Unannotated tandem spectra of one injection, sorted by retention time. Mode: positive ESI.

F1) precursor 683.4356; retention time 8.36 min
597.323: 0.013;
683.435: 1.000

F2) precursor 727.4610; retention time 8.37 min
177.111: 0.023;
727.462: 1.000

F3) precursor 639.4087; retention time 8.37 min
553.295: 0.014;
639.409: 1.000

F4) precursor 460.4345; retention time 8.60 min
102.092: 0.068;
121.064: 0.031;
208.151: 0.106;
271.193: 0.034;
283.260: 0.078;
284.266: 0.035;
291.233: 0.032;
315.218: 0.063;
328.362: 0.065;
337.158: 0.033;
395.183: 0.041;
397.166: 0.041;
416.411: 0.053;
460.434: 1.000

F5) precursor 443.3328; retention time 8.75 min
309.279: 0.336;
310.282: 0.070;
323.297: 0.110;
441.326: 0.057;
443.334: 1.000

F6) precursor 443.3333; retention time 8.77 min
309.278: 0.754;
310.281: 0.229;
311.281: 0.055;
323.292: 0.068;
443.334: 1.000

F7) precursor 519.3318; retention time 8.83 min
133.085: 0.072;
144.078: 0.062;
162.989: 0.211;
166.086: 0.074;
289.166: 0.077;
359.210: 0.084;
375.211: 0.051;
516.827: 0.052;
517.368: 0.157;
519.331: 1.000

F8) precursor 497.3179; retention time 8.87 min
133.089: 0.114;
497.315: 1.000

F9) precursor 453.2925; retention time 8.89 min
133.086: 0.154;
173.076: 0.139;
333.191: 0.147;
450.782: 0.124;
453.294: 1.000

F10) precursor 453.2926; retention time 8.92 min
173.074: 0.138;
177.112: 0.157;
369.288: 0.157;
370.304: 0.171;
450.793: 0.142;
453.294: 1.000

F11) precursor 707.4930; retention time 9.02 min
707.492: 1.000

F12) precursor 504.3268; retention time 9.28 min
133.086: 0.045;
144.076: 0.074;
166.086: 0.052;
177.112: 0.064;
188.098: 0.083;
289.156: 0.048;
377.213: 0.063;
481.254: 0.045;
501.329: 0.060;
501.372: 0.052;
502.323: 0.045;
504.327: 1.000

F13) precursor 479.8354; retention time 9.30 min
102.067: 0.229;
133.086: 1.000;
144.076: 0.805;
166.088: 0.492;
177.112: 0.510;
221.139: 0.233;
233.068: 0.287;
289.159: 0.271;
331.176: 0.295;
333.189: 0.444;
375.195: 0.273;
377.215: 0.472;
419.228: 0.319;
437.241: 0.470;
457.302: 0.478

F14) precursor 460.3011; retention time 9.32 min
133.085: 0.120;
177.108: 0.097;
369.299: 0.076;
378.212: 0.075;
457.300: 0.075;
457.806: 0.079;
460.301: 1.000

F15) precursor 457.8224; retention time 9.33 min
144.078: 0.884;
166.086: 0.839;
177.110: 1.000;
289.163: 0.884;
309.279: 0.910;
333.189: 0.967

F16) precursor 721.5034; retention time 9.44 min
721.506: 1.000

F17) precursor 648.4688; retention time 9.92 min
133.085: 0.069;
177.114: 0.096;
311.295: 0.066;
648.475: 1.000

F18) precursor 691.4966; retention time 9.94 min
177.114: 0.015;
691.498: 1.000

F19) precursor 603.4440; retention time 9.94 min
603.443: 1.000

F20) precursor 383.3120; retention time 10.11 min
324.361: 0.025;
338.376: 0.079;
350.376: 0.045;
368.386: 0.207;
383.312: 1.000

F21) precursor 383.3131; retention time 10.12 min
212.238: 0.019;
310.308: 0.025;
338.376: 0.076;
350.376: 0.041;
368.388: 0.161;
383.312: 1.000

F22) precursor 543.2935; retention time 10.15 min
133.088: 0.030;
142.938: 0.127;
160.948: 0.044;
423.345: 0.069;
463.341: 0.050;
464.348: 0.028;
543.293: 1.000

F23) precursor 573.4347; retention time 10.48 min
571.406: 0.017;
573.434: 1.000

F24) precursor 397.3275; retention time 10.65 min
352.397: 0.055;
382.400: 0.177;
397.327: 1.000

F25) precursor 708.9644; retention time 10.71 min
133.085: 0.078;
144.075: 0.083;
210.120: 0.066;
708.964: 1.000

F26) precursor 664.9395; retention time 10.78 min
133.083: 0.061;
177.111: 0.077;
188.101: 0.058;
377.214: 0.077;
664.939: 1.000

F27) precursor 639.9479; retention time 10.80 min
133.086: 1.000;
144.076: 0.624;
155.096: 0.478;
166.090: 0.506;
177.111: 0.885;
188.104: 0.351;
210.115: 0.497;
333.189: 0.593;
377.210: 0.503

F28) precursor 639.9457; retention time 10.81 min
133.086: 0.647;
144.076: 0.398;
166.089: 0.798;
177.111: 1.000;
188.101: 0.343;
221.135: 0.591;
333.190: 0.234;
375.190: 0.243;
377.217: 0.406;
507.283: 0.251;
613.340: 0.338

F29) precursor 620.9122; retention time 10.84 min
133.086: 0.048;
144.075: 0.138;
166.089: 0.056;
177.110: 0.061;
289.159: 0.078;
333.186: 0.041;
457.321: 0.041;
620.913: 1.000

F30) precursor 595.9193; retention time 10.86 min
133.085: 1.000;
144.079: 0.780;
146.094: 0.648;
166.090: 0.572;
177.110: 0.760;
188.099: 0.536;
569.301: 0.452

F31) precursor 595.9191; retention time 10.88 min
133.085: 1.000;
144.078: 0.278;
177.112: 0.327;
221.137: 0.303;
289.164: 0.258;
333.183: 0.392;
377.211: 0.267;
421.244: 0.448

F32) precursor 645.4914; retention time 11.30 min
643.468: 0.012;
645.492: 1.000

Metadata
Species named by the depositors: Homo sapiens
Acquired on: maXis
Sample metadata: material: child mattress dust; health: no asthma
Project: Mattress Dust
